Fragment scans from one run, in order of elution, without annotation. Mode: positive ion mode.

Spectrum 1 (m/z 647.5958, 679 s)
(645.4706,100)
(627.4507,43)
(407.2663,36)
(335.2177,33)
(394.2691,21)
(518.3928,21)
(519.4103,18)
(628.4854,15)
(644.4655,14)
(421.2885,14)
(336.2220,13)
(587.4572,13)
(239.1116,12)
(315.2830,11)

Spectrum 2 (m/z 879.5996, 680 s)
(811.4595,100)
(877.6039,63)
(812.4711,63)
(813.4704,21)
(747.5031,17)
(583.2527,16)
(879.6003,11)
(876.5946,9)
(555.2128,8)
(356.9885,6)
(748.5037,6)
(202.9825,6)
(329.1967,6)
(585.2501,6)

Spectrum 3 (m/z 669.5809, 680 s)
(667.4048,100)
(666.9998,80)
(667.4770,77)
(668.0056,63)
(236.7541,50)
(640.8768,47)
(650.5609,46)
(313.2755,44)
(502.3518,44)
(664.3792,44)
(667.5785,44)
(257.0984,44)
(95.0840,43)
(227.1197,40)

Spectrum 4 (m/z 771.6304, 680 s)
(495.2949,100)
(497.3108,57)
(519.2916,33)
(493.2852,26)
(243.0867,25)
(515.2633,25)
(313.2736,25)
(498.3126,22)
(767.5079,22)
(309.2476,22)
(466.3003,21)
(768.5312,19)
(507.4092,17)
(769.6815,17)

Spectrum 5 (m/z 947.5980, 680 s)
(811.4586,100)
(812.4603,57)
(943.7208,37)
(503.2533,24)
(813.4693,24)
(879.4484,21)
(944.6432,21)
(947.5952,19)
(285.2390,18)
(504.2494,18)
(748.5035,18)
(747.5067,17)
(584.2615,16)
(583.2535,16)

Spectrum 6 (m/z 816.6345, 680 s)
(812.4622,100)
(747.5011,99)
(813.4648,83)
(814.4651,65)
(748.5006,41)
(555.2181,28)
(583.2472,25)
(749.5031,23)
(814.5728,22)
(584.2576,22)
(585.2566,21)
(273.1796,19)
(469.2743,18)
(331.0190,14)

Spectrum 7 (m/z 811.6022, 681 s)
(583.2532,100)
(555.2222,68)
(747.5042,30)
(584.2547,26)
(270.9836,16)
(329.0236,16)
(556.2258,15)
(748.5049,10)
(273.1820,7)
(519.2881,7)
(808.5406,7)
(809.5399,7)
(557.2311,6)
(585.2541,6)

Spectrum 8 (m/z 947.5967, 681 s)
(811.4626,100)
(812.4645,56)
(813.4695,25)
(275.2084,19)
(901.4249,18)
(943.7308,18)
(947.6006,17)
(495.5914,16)
(944.7346,16)
(747.4916,15)
(583.2453,14)
(879.4683,13)
(527.3857,11)
(687.5230,11)

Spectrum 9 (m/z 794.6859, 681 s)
(791.4817,100)
(497.3089,64)
(790.4777,59)
(792.4928,40)
(564.4681,38)
(313.2755,35)
(791.5752,30)
(565.4767,25)
(133.0613,20)
(559.4056,20)
(687.5334,19)
(536.3353,19)
(347.2725,18)
(409.3537,18)

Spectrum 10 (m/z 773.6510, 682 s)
(773.6575,100)
(493.3669,11)
(771.6278,10)
(521.4026,7)
(494.3697,7)
(495.3788,7)
(770.6973,2)
(496.3903,2)
(519.3845,2)
(771.7234,2)
(520.3922,2)
(185.0782,2)
(191.1321,2)
(335.3107,2)

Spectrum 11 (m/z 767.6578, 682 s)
(767.6677,100)
(493.3607,29)
(765.6998,23)
(309.2904,22)
(591.6071,21)
(469.3650,19)
(313.3300,17)
(630.3998,16)
(311.3272,16)
(495.3807,15)
(611.5767,15)
(470.3761,15)
(285.1868,14)
(521.4006,14)

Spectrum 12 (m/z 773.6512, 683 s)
(773.6577,100)
(495.3811,13)
(519.3834,7)
(496.3830,4)
(520.3861,3)
(311.3109,3)
(493.3681,3)
(771.6246,3)
(521.4004,2)
(127.0583,2)
(203.0939,2)
(219.2483,1)
(185.0730,1)
(363.3164,1)

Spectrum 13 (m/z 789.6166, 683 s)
(789.6204,100)
(563.5651,54)
(564.5699,24)
(325.2914,14)
(353.3267,9)
(565.5754,7)
(231.0326,6)
(354.3250,6)
(313.3267,5)
(551.3431,4)
(497.3959,3)
(605.5783,3)
(786.7007,3)
(326.2999,3)

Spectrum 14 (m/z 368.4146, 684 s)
(368.4156,100)
(326.4000,33)
(366.2039,16)
(327.4037,12)
(328.4066,12)
(307.2629,9)
(308.3852,8)
(303.6835,8)
(352.4192,8)
(252.9204,8)
(324.3803,8)
(309.3807,7)
(101.0789,7)
(227.1603,7)

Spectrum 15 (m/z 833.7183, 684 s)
(833.7244,100)
(831.7082,22)
(285.2881,17)
(325.2699,12)
(831.8354,12)
(563.5746,12)
(751.6868,11)
(523.5735,11)
(831.7757,11)
(341.2774,10)
(331.2702,9)
(470.3723,9)
(666.6545,9)
(321.3013,9)

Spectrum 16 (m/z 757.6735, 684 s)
(757.6798,100)
(755.7333,19)
(755.5781,16)
(754.1132,10)
(549.5734,10)
(753.6358,10)
(653.1622,9)
(419.3725,9)
(755.6210,8)
(236.2088,8)
(467.4417,8)
(592.5758,8)
(754.7328,8)
(414.3419,8)

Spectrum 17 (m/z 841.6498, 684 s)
(773.6542,100)
(774.6595,37)
(495.3754,11)
(613.5923,11)
(811.5977,8)
(838.7708,8)
(839.7269,7)
(775.6578,7)
(839.8480,7)
(839.7936,7)
(841.6565,7)
(496.3728,7)
(837.7170,7)
(795.6344,7)

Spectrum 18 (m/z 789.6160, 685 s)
(563.4630,100)
(564.4676,42)
(787.5914,14)
(353.2644,14)
(325.2345,13)
(313.2734,10)
(565.4777,8)
(787.4861,8)
(551.2504,8)
(531.3587,7)
(787.4482,7)
(553.2551,6)
(326.2364,6)
(787.0449,6)

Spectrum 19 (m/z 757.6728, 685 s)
(755.4537,100)
(241.1591,96)
(755.5845,95)
(716.4565,87)
(269.1480,85)
(590.4850,84)
(257.1397,80)
(429.1879,80)
(326.8824,76)
(269.2133,75)
(350.2340,73)
(482.2747,69)
(736.6468,69)
(406.0375,67)

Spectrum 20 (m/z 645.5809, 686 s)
(599.4282,100)
(519.3618,49)
(628.4732,42)
(559.4093,38)
(558.4269,36)
(520.3610,29)
(600.4304,28)
(560.3978,27)
(627.4661,24)
(333.2053,24)
(587.4374,21)
(642.9518,19)
(287.1572,19)
(643.4329,17)

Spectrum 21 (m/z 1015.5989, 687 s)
(811.4606,100)
(812.4680,40)
(879.4540,24)
(813.4710,21)
(880.4563,16)
(583.2480,14)
(612.5017,12)
(947.4443,12)
(947.4267,11)
(1012.7904,11)
(399.2335,10)
(971.4084,10)
(627.2369,10)
(680.0127,10)

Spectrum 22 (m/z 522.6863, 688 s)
(520.5798,100)
(270.3156,64)
(243.1752,45)
(520.3651,38)
(378.3746,38)
(185.1336,37)
(520.4445,36)
(508.4718,34)
(329.8720,34)
(480.8683,34)
(108.0455,33)
(243.0666,29)
(333.3219,29)
(275.1064,28)

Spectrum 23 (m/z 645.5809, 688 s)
(519.3605,100)
(600.4358,90)
(643.4549,88)
(599.4257,86)
(627.4638,49)
(287.1635,42)
(558.4156,36)
(380.1418,36)
(628.4669,35)
(575.4252,34)
(599.4847,34)
(642.4844,32)
(520.3832,31)
(369.2939,30)

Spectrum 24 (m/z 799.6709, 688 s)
(519.2892,100)
(521.3055,72)
(575.4630,57)
(520.3009,46)
(335.2597,34)
(797.6026,23)
(499.3229,22)
(337.2711,20)
(783.4759,17)
(735.4781,16)
(353.2642,15)
(796.6071,15)
(380.8445,14)
(522.3083,14)

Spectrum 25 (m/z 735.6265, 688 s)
(469.2750,100)
(507.2887,80)
(733.4574,59)
(494.5558,58)
(733.5462,58)
(371.1818,56)
(686.1703,55)
(673.5198,54)
(508.6064,49)
(389.3462,46)
(249.1261,45)
(732.9784,42)
(355.2494,40)
(455.2675,39)

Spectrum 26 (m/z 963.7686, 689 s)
(659.3625,100)
(313.2773,89)
(708.3586,54)
(660.3597,53)
(802.5466,47)
(961.6031,42)
(959.7106,39)
(347.0949,39)
(918.3608,35)
(577.5240,34)
(500.3149,33)
(504.1862,33)
(662.3649,33)
(823.4572,33)

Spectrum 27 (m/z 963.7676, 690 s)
(963.7728,100)
(707.4888,12)
(659.4831,12)
(801.6872,5)
(497.4038,5)
(961.8842,4)
(365.1716,3)
(347.1859,3)
(959.9471,3)
(313.3207,3)
(522.6903,3)
(347.0851,3)
(660.4821,3)
(322.9906,3)

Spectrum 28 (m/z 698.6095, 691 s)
(698.6136,100)
(682.7062,13)
(445.4193,11)
(520.6008,11)
(563.4750,10)
(695.0645,10)
(311.3564,9)
(173.1041,9)
(630.5972,9)
(697.0914,9)
(421.2735,8)
(502.5706,8)
(677.2299,8)
(462.4459,8)

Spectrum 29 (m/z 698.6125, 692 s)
(698.6179,100)
(629.5887,13)
(486.4097,9)
(276.2076,9)
(696.6525,8)
(487.4060,8)
(277.2102,8)
(264.3111,5)
(311.3521,5)
(285.2850,5)
(276.2368,4)
(632.5749,4)
(696.0897,4)
(502.3621,4)

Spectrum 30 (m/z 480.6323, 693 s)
(302.1941,100)
(200.2465,93)
(173.1881,89)
(138.0414,71)
(442.3862,71)
(133.1171,69)
(355.1634,69)
(275.0107,65)
(301.2711,65)
(441.3757,56)

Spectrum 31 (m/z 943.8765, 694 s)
(811.6080,100)
(812.6080,49)
(813.6132,15)
(494.6538,13)
(321.2908,13)
(879.6025,12)
(902.6007,11)
(523.6848,9)
(662.3862,9)
(941.8655,9)
(247.1394,9)
(232.9919,8)
(310.1465,8)
(505.4532,8)

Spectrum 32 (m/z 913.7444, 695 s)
(913.7519,100)
(685.4929,16)
(552.3644,13)
(631.4462,11)
(685.5816,10)
(551.3617,9)
(811.5999,8)
(787.7155,8)
(632.4354,8)
(909.7015,7)
(686.5015,7)
(495.6739,7)
(911.7192,7)
(614.3547,6)

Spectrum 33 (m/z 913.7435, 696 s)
(913.7474,100)
(911.7368,8)
(910.7243,7)
(685.5895,7)
(631.3542,7)
(494.6537,7)
(911.8378,7)
(657.4601,6)
(501.4393,6)
(659.4875,6)
(632.4402,6)
(631.4434,6)
(849.7083,6)
(911.6977,5)

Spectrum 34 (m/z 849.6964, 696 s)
(849.7035,100)
(545.4075,20)
(546.4073,12)
(458.7682,6)
(303.2499,5)
(445.4551,5)
(846.7534,5)
(177.1575,5)
(481.2949,5)
(209.1557,5)
(315.2896,5)
(374.8077,5)
(197.0708,4)
(532.1513,4)

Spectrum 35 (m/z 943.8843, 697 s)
(811.6084,100)
(812.6072,69)
(943.8826,29)
(494.6532,26)
(555.3265,25)
(813.6011,21)
(879.6056,20)
(940.8691,17)
(902.5892,14)
(713.6238,14)
(880.6198,12)
(293.0164,12)
(403.3514,12)
(389.3177,11)

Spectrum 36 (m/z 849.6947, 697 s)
(545.4968,100)
(846.8932,28)
(811.7445,22)
(546.5014,19)
(709.7811,16)
(557.6157,16)
(846.9762,15)
(760.6770,13)
(813.7510,13)
(465.5376,13)
(682.7479,13)
(449.3357,13)
(101.0706,13)
(470.9257,12)

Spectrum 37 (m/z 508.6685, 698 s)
(506.5211,100)
(227.0413,80)
(378.3271,79)
(379.9161,77)
(243.2027,64)
(236.9606,62)
(471.2886,61)
(471.9543,61)
(276.8742,59)
(469.4884,59)
(506.4777,59)
(506.7229,49)

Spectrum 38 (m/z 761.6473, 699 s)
(483.4665,100)
(697.7343,83)
(759.7099,61)
(469.4415,33)
(484.4608,31)
(758.8840,29)
(698.7319,26)
(519.4761,22)
(301.3169,21)
(758.6744,21)
(328.3677,19)
(334.3329,19)
(257.2630,17)
(533.4905,17)

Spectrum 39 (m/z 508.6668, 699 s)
(419.4339,100)
(267.2030,95)
(432.7206,91)
(445.9582,81)
(453.9641,81)
(463.0028,81)
(505.5060,77)
(505.4702,75)
(439.3184,70)
(469.4840,70)
(156.1288,68)
(378.3348,68)
(319.3093,67)
(440.3059,67)

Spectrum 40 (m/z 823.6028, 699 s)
(583.4568,100)
(567.4278,73)
(584.4654,69)
(819.8639,51)
(600.6388,42)
(545.5112,39)
(821.9512,37)
(599.4150,37)
(821.2339,36)
(483.4651,35)
(597.4868,35)
(313.3831,33)
(820.9072,32)
(521.4995,31)

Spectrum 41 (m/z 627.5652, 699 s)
(625.6871,100)
(625.5886,39)
(185.1994,39)
(586.7490,38)
(609.2943,37)
(624.8044,34)
(158.0772,34)
(210.1870,34)
(385.3826,33)
(624.6303,32)
(243.1964,32)
(261.2337,30)
(520.7700,30)
(583.7059,29)

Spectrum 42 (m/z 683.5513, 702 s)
(683.5523,100)
(663.5647,10)
(681.6545,9)
(517.4244,9)
(350.2995,8)
(455.3468,8)
(470.3455,8)
(508.4276,8)
(643.2093,8)
(231.2336,8)
(272.2512,8)
(495.3610,8)
(521.5088,8)
(675.5936,8)

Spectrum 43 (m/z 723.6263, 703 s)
(469.4450,100)
(495.4668,58)
(470.4480,27)
(685.6785,23)
(496.4712,20)
(285.3443,18)
(523.5073,13)
(561.6547,12)
(441.3964,11)
(185.1040,10)
(720.7604,9)
(524.5145,9)
(471.4466,8)
(447.4509,8)

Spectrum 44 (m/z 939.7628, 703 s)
(659.5906,100)
(937.9997,83)
(812.7469,62)
(904.0143,57)
(495.7729,56)
(494.7389,52)
(777.8376,39)
(780.8558,39)
(741.8148,38)
(813.7971,37)
(683.6022,36)
(811.7438,36)
(761.7841,33)
(542.5859,33)

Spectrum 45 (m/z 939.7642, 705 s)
(659.5945,100)
(683.6027,44)
(660.5942,42)
(685.6133,31)
(347.2195,30)
(277.3087,28)
(494.7440,24)
(577.7329,24)
(405.2831,22)
(938.0034,21)
(313.3853,20)
(739.8218,19)
(778.8112,19)
(495.7403,18)

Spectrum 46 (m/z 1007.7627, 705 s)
(939.9341,100)
(940.9491,35)
(941.9494,17)
(659.6120,8)
(724.6899,7)
(1006.0482,7)
(992.9939,7)
(616.7269,6)
(723.6241,6)
(967.2709,6)
(494.7320,6)
(117.1114,6)
(455.3859,6)
(699.2406,6)

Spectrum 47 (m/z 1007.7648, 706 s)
(939.9385,100)
(940.9495,53)
(941.9478,36)
(1004.0612,12)
(1006.0149,12)
(817.8472,10)
(377.3649,10)
(811.7510,10)
(723.6227,10)
(962.0116,10)
(1005.9142,10)
(329.2820,10)
(447.4350,9)
(777.8260,9)

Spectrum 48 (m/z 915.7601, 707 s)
(494.7387,100)
(913.1003,95)
(913.9998,94)
(551.4700,84)
(913.9223,79)
(495.7402,75)
(812.7701,65)
(816.9140,58)
(755.8647,56)
(811.7519,55)
(639.5177,54)
(536.4385,48)
(525.0710,45)
(527.5688,43)

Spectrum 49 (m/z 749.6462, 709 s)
(469.4449,100)
(495.4724,90)
(494.7419,48)
(521.4927,44)
(747.1132,35)
(496.4686,30)
(479.5345,27)
(470.4471,25)
(243.1655,24)
(745.8348,21)
(523.5153,21)
(471.4517,19)
(546.5945,19)
(185.1020,18)

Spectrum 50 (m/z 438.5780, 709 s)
(385.3398,100)
(261.2242,93)
(436.3888,87)
(368.3053,81)
(411.9185,81)
(416.1305,81)
(299.0960,80)
(435.4952,80)
(189.0795,78)
(339.3435,70)
(183.0092,67)
(208.0226,67)
(436.4969,67)

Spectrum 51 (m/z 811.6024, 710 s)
(811.6068,100)
(583.3564,20)
(555.3198,12)
(584.3583,7)
(749.6517,6)
(556.3203,6)
(271.0328,5)
(273.2280,3)
(585.3533,3)
(329.0872,2)
(301.2632,2)
(289.0449,2)
(586.3576,2)
(808.7068,1)

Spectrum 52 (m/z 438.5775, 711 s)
(371.2214,100)
(307.1720,69)
(322.2186,64)
(428.0985,53)
(199.1438,51)
(436.1745,51)
(396.4778,50)
(341.2183,49)
(365.2216,49)
(390.3354,49)

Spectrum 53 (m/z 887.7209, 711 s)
(749.6498,100)
(609.3793,55)
(750.6571,51)
(887.7250,35)
(469.3577,33)
(751.6703,23)
(591.3621,22)
(608.3614,21)
(549.3417,20)
(610.3867,18)
(494.6528,12)
(285.2918,11)
(885.8254,11)
(592.3639,10)

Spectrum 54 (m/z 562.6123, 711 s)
(285.2930,100)
(337.3335,51)
(547.5685,43)
(548.5663,23)
(559.4791,19)
(212.2440,15)
(338.3380,15)
(560.6373,14)
(330.9034,13)
(161.1637,11)
(263.2875,11)
(524.6347,11)
(95.1049,11)
(560.4693,11)

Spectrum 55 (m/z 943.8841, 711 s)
(811.6046,100)
(943.8886,30)
(812.6073,28)
(940.7828,24)
(583.3582,19)
(941.7821,17)
(749.6481,13)
(725.6269,13)
(232.2488,12)
(109.1184,11)
(880.6235,11)
(941.8612,11)
(285.2935,10)
(879.6105,10)

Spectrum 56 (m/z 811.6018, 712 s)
(811.6057,100)
(583.3571,20)
(749.6494,15)
(555.3188,13)
(584.3590,6)
(585.3635,4)
(556.3262,4)
(271.0348,4)
(273.2272,4)
(771.6390,3)
(809.7673,3)
(329.0851,3)
(809.7222,3)
(807.6300,3)

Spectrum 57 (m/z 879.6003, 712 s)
(811.6055,100)
(749.6522,55)
(879.6033,53)
(812.6085,33)
(469.3591,19)
(583.3559,17)
(813.6122,15)
(877.8244,12)
(814.6005,11)
(555.3321,11)
(436.2659,11)
(584.3577,11)
(877.6519,10)
(195.0948,10)

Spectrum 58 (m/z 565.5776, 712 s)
(285.2928,100)
(337.3326,59)
(547.5715,43)
(338.3372,30)
(548.5712,29)
(286.2948,27)
(546.6234,16)
(263.2809,14)
(245.2696,10)
(290.3447,10)
(135.1407,9)
(262.2964,9)
(246.2700,9)
(562.5118,9)

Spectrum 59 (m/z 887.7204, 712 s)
(749.6541,100)
(750.6531,56)
(887.7274,56)
(609.3822,36)
(751.6579,33)
(610.3852,25)
(549.3467,21)
(608.3754,18)
(469.3598,10)
(591.3597,9)
(593.3749,9)
(627.5727,9)
(470.3693,8)
(550.3561,8)

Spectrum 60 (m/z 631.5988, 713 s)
(629.6031,100)
(315.3428,66)
(629.7428,65)
(629.3573,61)
(510.7303,57)
(373.3813,55)
(253.1651,52)
(565.4728,52)
(629.7935,52)
(373.4198,49)
(339.2603,47)
(348.4022,47)
(235.2028,46)
(298.2954,46)

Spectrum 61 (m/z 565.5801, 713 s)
(285.3420,100)
(337.3948,48)
(547.6673,29)
(548.6742,26)
(286.3471,18)
(338.4022,14)
(562.7192,9)
(547.7239,8)
(563.7167,8)
(263.3272,6)
(546.7178,6)
(121.1458,6)
(147.1689,5)
(148.1703,5)

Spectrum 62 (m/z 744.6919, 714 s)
(469.4446,100)
(521.4963,42)
(285.3433,25)
(337.3937,14)
(447.4546,6)
(522.4969,6)
(243.1707,6)
(587.6753,6)
(547.6698,5)
(548.6802,4)
(470.4496,4)
(127.0845,4)
(494.7401,3)
(286.3496,3)

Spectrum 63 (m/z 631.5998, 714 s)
(629.7004,100)
(629.5496,75)
(628.6792,69)
(463.5356,60)
(227.0330,57)
(596.1613,54)
(628.7963,52)
(507.4786,51)
(629.7734,51)
(301.3179,49)
(311.3753,49)
(316.2518,48)
(364.0594,47)
(503.4735,47)

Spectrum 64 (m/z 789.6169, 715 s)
(563.6671,100)
(685.7485,35)
(787.8880,32)
(325.3497,31)
(564.6671,29)
(787.8086,27)
(686.7419,17)
(313.3873,14)
(565.6713,13)
(353.3909,13)
(786.3314,11)
(551.4465,11)
(502.5418,10)
(286.3543,8)

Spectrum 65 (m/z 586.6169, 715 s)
(584.5563,100)
(311.3792,67)
(570.7103,63)
(583.6422,58)
(584.6703,58)
(499.4308,54)
(584.0829,54)
(288.2538,53)
(569.6172,51)
(349.3204,50)
(141.1019,49)
(329.2892,49)
(422.3632,49)
(463.3171,47)

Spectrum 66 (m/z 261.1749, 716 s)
(261.1765,100)
(181.8236,5)
(259.1971,5)
(259.1298,4)
(187.0999,4)
(238.8402,4)
(221.1380,4)
(160.1227,3)
(196.1079,3)

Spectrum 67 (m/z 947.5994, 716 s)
(811.6074,100)
(812.6109,34)
(947.6099,20)
(813.6072,16)
(943.8881,15)
(879.6061,13)
(944.9039,12)
(584.3622,11)
(945.8901,11)
(583.3589,10)
(901.6089,9)
(902.6028,9)
(880.6234,8)
(881.6238,7)

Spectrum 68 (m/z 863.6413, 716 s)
(863.6472,100)
(583.3546,44)
(285.2925,18)
(607.3654,15)
(860.7128,15)
(860.8576,15)
(861.7043,13)
(859.8627,13)
(611.3350,11)
(821.5419,11)
(608.3508,10)
(605.3431,10)
(859.7032,10)
(861.8530,9)

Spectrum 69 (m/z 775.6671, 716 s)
(775.6727,100)
(521.4075,22)
(772.6321,18)
(771.6526,17)
(495.3752,16)
(771.6194,14)
(772.8367,13)
(504.4862,12)
(638.0059,11)
(171.1508,11)
(185.0826,11)
(303.2878,10)
(513.4528,10)
(173.1145,9)

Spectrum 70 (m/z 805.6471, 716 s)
(805.6480,100)
(583.3557,97)
(555.3197,53)
(802.7813,25)
(199.0051,23)
(494.6529,22)
(527.3799,22)
(497.3857,19)
(528.3820,19)
(271.0333,19)
(498.9829,18)
(575.5529,17)
(329.0817,17)
(418.8299,16)

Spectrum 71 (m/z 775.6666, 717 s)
(495.2903,100)
(773.3693,94)
(771.4936,82)
(521.3091,80)
(494.5667,78)
(774.0058,57)
(497.2842,52)
(495.5701,49)
(772.4938,44)
(772.6247,41)
(530.3961,37)
(458.1497,36)
(475.3468,36)
(163.0616,36)

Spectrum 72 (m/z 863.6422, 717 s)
(583.2518,100)
(607.2532,63)
(860.5470,51)
(280.9421,43)
(584.2547,32)
(336.9654,31)
(608.2601,27)
(861.6428,25)
(811.4718,25)
(822.4098,25)
(861.7095,25)
(859.7087,24)
(585.2370,23)
(859.5552,22)

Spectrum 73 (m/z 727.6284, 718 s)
(685.4308,100)
(725.5123,44)
(724.5060,39)
(725.0488,30)
(686.4443,29)
(724.4297,26)
(264.2732,26)
(362.9390,26)
(724.5573,25)
(285.2393,22)
(469.2788,22)
(375.1995,22)
(375.3306,22)
(522.2557,21)

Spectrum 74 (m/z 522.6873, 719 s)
(522.6900,100)
(520.6755,5)
(330.9021,2)
(354.4318,2)
(400.2157,1)
(313.3137,1)
(519.5120,1)
(456.2268,1)
(519.4312,1)
(502.5036,1)
(520.5499,1)
(387.0550,1)
(452.2988,1)
(520.4803,1)

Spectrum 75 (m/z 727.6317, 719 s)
(727.6335,100)
(685.5591,31)
(725.6455,22)
(686.5654,16)
(723.6311,14)
(724.6448,10)
(701.2542,9)
(379.3061,7)
(724.7216,7)
(285.3237,7)
(695.4581,7)
(683.8290,7)
(337.1569,6)
(158.9939,6)

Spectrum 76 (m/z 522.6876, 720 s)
(522.6892,100)
(320.9236,4)
(520.6699,4)
(321.9530,2)
(508.8660,2)
(193.1724,2)
(270.3196,2)
(226.9883,2)
(520.3835,2)
(514.7283,2)
(428.1421,2)
(506.5844,2)
(380.2433,2)
(520.5879,2)

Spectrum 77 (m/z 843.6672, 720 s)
(775.6693,100)
(776.6721,36)
(615.6050,15)
(777.6807,11)
(495.3801,9)
(547.4190,8)
(841.6562,8)
(469.3595,6)
(841.7878,6)
(839.6343,5)
(496.3846,5)
(778.6856,5)
(616.6083,5)
(494.6670,4)

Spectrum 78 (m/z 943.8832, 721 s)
(811.6048,100)
(812.6143,44)
(943.8914,31)
(555.3255,17)
(701.6241,15)
(584.3549,13)
(939.7703,12)
(879.6038,12)
(941.9137,12)
(345.0861,11)
(901.5894,11)
(583.3566,10)
(813.6393,10)
(376.8358,10)

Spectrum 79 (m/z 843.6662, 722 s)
(775.6682,100)
(776.6710,45)
(777.6733,18)
(841.6589,14)
(469.3644,11)
(843.6579,11)
(615.6002,9)
(616.6062,8)
(797.6569,7)
(495.3874,7)
(840.6310,7)
(839.6465,6)
(841.8114,6)
(775.8179,5)

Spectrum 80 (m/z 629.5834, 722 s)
(629.5849,100)
(627.6152,5)
(627.4893,5)
(317.2678,4)
(214.1788,4)
(374.3166,4)
(429.3952,4)
(376.3146,4)
(487.4608,3)
(611.5697,3)
(313.3272,3)
(237.2612,3)
(393.2730,3)
(600.4773,3)

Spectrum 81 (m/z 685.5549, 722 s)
(683.5547,100)
(685.5575,60)
(683.6395,15)
(682.6304,14)
(683.6875,14)
(619.4701,13)
(205.0564,11)
(681.5232,10)
(367.2505,10)
(614.4465,10)
(628.7629,10)
(641.4828,9)
(682.4484,9)
(257.2296,9)

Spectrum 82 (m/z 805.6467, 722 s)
(805.6470,100)
(583.3542,92)
(555.3183,40)
(801.6854,37)
(802.6912,30)
(527.3778,29)
(271.0358,24)
(803.7044,21)
(289.0464,16)
(578.4049,15)
(802.7879,14)
(226.9900,12)
(803.6036,12)
(495.6555,12)

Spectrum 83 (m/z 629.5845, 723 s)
(629.5878,100)
(627.4735,3)
(627.5787,2)
(313.3275,2)
(317.2671,2)
(627.6318,2)
(601.4593,2)
(221.1498,1)
(251.2104,1)
(593.4761,1)
(597.4294,1)
(142.9596,1)
(469.3490,1)
(353.3981,1)

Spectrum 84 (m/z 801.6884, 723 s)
(801.6877,100)
(521.4010,39)
(798.7465,18)
(527.3774,17)
(799.7806,14)
(799.7433,14)
(523.4029,12)
(799.6180,11)
(797.7242,10)
(211.2504,10)
(577.3972,10)
(699.6680,10)
(522.4077,9)
(508.6789,8)

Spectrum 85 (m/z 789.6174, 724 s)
(563.4649,100)
(564.4662,32)
(325.2320,20)
(787.6116,20)
(230.9919,19)
(785.7159,19)
(194.9983,18)
(787.4565,18)
(709.3881,14)
(205.9241,14)
(786.0607,13)
(785.5889,13)
(786.5649,13)
(423.7782,12)

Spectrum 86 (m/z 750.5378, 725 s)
(709.3788,100)
(711.3810,52)
(710.3842,49)
(712.3779,13)
(693.3518,13)
(713.3820,9)
(694.3524,6)
(747.8475,5)
(653.3168,4)
(313.2715,4)
(748.5273,4)
(494.5651,4)
(695.3484,3)
(261.2188,3)

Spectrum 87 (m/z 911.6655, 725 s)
(775.5305,100)
(776.5331,65)
(777.5421,21)
(497.3118,14)
(909.6638,10)
(494.5613,9)
(498.3143,6)
(907.6982,6)
(909.6211,6)
(911.6614,6)
(713.5364,5)
(237.1515,5)
(314.2777,5)
(315.1864,5)

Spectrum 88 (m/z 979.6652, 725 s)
(775.5335,100)
(776.5334,45)
(497.3019,32)
(975.6682,23)
(976.6840,21)
(933.4868,21)
(811.4776,15)
(977.6850,15)
(226.9491,13)
(812.4781,13)
(849.5591,11)
(763.5033,11)
(936.5887,10)
(777.5261,10)

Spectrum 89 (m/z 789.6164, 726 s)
(563.4621,100)
(564.4637,42)
(786.4966,31)
(787.4579,28)
(789.6197,27)
(685.5100,23)
(786.6108,22)
(786.6495,21)
(710.3848,21)
(313.2699,17)
(565.4620,17)
(787.5966,16)
(249.0007,16)
(579.2825,16)

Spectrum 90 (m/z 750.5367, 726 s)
(709.3777,100)
(711.3795,55)
(710.3809,49)
(712.3773,23)
(713.3801,9)
(693.3497,8)
(313.2719,5)
(591.4968,4)
(695.3546,4)
(655.3112,4)
(319.2263,3)
(653.3142,3)
(109.1004,3)
(747.5671,3)

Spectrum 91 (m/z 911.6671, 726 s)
(775.5305,100)
(776.5314,73)
(497.3051,23)
(777.5433,22)
(494.5643,17)
(495.5659,10)
(519.2971,10)
(778.5330,7)
(618.4769,7)
(713.5207,7)
(909.7219,7)
(520.2919,7)
(907.6984,6)
(911.6702,6)

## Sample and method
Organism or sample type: Cyanobacteria
Acquired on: maXis
Preparation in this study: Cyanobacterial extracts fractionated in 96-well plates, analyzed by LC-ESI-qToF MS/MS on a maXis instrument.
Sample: method: LC-ESI-qToF MS/MS, maXis
Title: Cyanobacteria
